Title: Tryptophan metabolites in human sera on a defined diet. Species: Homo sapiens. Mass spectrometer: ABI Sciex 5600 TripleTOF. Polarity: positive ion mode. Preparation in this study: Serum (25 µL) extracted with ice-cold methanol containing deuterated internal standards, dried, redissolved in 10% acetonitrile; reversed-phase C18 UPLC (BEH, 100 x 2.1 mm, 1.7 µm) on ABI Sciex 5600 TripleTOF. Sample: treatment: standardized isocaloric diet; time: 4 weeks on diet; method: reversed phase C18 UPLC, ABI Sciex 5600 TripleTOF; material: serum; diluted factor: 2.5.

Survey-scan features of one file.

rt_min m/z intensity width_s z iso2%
16.25 363.205 1.1e2 25 - -
16.25 405.341 7.1e1 16 - -
16.29 374.344 2.4e2 18 - -
16.29 352.359 2.4e2 18 - -
16.29 393.377 1.2e2 74 - -
16.29 313.177 1.0e2 34 - -
16.29 211.190 6.6e1 14 - -
16.29 295.183 5.9e1 18 - -
16.33 391.379 4.3e2 12 2 -
16.33 479.391 3.8e2 18 - -
16.33 441.348 3.5e2 51 - -
16.33 485.374 3.4e2 14 - -
16.33 429.420 3.2e2 23 - -
16.33 431.330 2.9e2 18 - -
16.33 406.385 2.6e2 21 - -
16.33 361.207 2.5e2 9 - -
16.33 337.207 2.5e2 16 - -
16.33 465.408 2.4e2 18 - -
16.33 417.339 2.4e2 16 - -
16.33 363.341 2.4e2 18 - -
16.33 397.799 2.3e2 12 - -
16.33 424.826 2.1e2 14 2 -
16.33 420.367 2.0e2 18 - -
16.33 453.344 1.9e2 18 - -
16.33 349.221 1.7e2 51 - -
16.33 351.289 1.6e2 39 - -
16.33 375.334 1.5e2 16 - -
16.33 293.239 1.4e2 21 - -
16.33 221.174 1.4e2 18 - -
16.33 327.289 1.4e2 23 - -
16.33 450.416 1.4e2 14 - -
16.33 379.360 1.3e2 18 - -
16.33 275.195 1.3e2 25 - -
16.33 407.396 1.2e2 25 - -
16.33 427.293 1.2e2 30 - -
16.33 241.277 1.2e2 25 - -
16.33 214.200 1.1e2 11 - -
16.33 151.126 1.1e2 37 - -
16.33 393.876 1.0e2 25 - -
16.33 277.243 1.0e2 37 - -
16.33 239.114 9.8e1 51 - -
16.33 300.178 9.8e1 18 - -
16.33 395.319 9.2e1 23 - -
16.33 339.328 8.6e1 30 - -
16.33 213.166 8.5e1 18 - -
16.33 419.798 7.7e1 34 - -
16.33 390.817 6.9e1 30 - -
16.33 185.133 5.9e1 18 - -
16.37 239.261 2.1e2 11 - -
16.37 299.291 1.9e2 32 - -
16.37 220.203 7.3e1 28 - -
16.37 53.847 6.7e1 106 - -
16.37 179.124 5.5e1 21 - -
16.41 412.825 5.6e2 16 1 -
16.41 357.342 5.2e2 16 2 -
16.41 378.369 4.8e2 14 - -
16.41 108.089 4.3e2 14 - -
16.41 313.307 3.9e2 9 - -
16.41 150.142 3.2e2 9 - -
16.41 419.361 3.2e2 57 - -
16.41 219.197 3.0e2 14 - -
16.41 173.095 2.9e2 9 - -
16.41 95.092 2.8e2 9 - -
16.41 371.401 2.4e2 21 - -
16.41 264.298 2.2e2 18 - -
16.41 279.122 2.1e2 14 - -
16.41 341.134 2.0e2 23 - -
16.41 477.371 1.8e2 18 - -
16.41 430.428 1.7e2 32 - -
16.41 387.802 1.6e2 11 - -
16.41 215.148 1.6e2 9 - -
16.41 124.975 1.5e2 62 - -
16.41 98.969 1.5e2 34 - -
16.41 123.109 1.2e2 103 - -
16.41 194.136 1.1e2 18 - -
16.41 84.003 1.1e2 28 - -
16.41 126.972 9.3e1 28 - -
16.41 158.166 6.9e1 18 - -
16.45 377.309 5.7e2 14 - -
16.45 435.444 5.1e2 11 - -
16.45 217.127 2.0e2 51 - -
16.45 266.283 1.8e2 16 - -
16.45 333.314 1.7e2 14 - -
16.45 403.400 1.6e2 30 - -
16.45 136.124 1.6e2 64 - -
16.45 358.333 1.5e2 18 - -
16.45 269.166 7.8e1 14 - -
16.45 103.964 6.2e1 23 - -
16.45 99.977 5.9e1 64 - -
16.45 84.050 4.4e1 18 - -
16.48 337.314 5.3e2 32 - -
16.48 334.309 3.9e2 14 - -
16.48 222.169 3.7e2 9 - -
16.48 135.129 2.6e2 11 - -
16.48 447.396 2.2e2 30 - -
16.48 367.342 1.6e2 16 - -
16.48 424.318 1.4e2 46 - -
16.48 171.157 1.3e2 14 - -
16.48 261.159 1.2e2 16 - -
16.48 373.311 9.7e1 23 - -
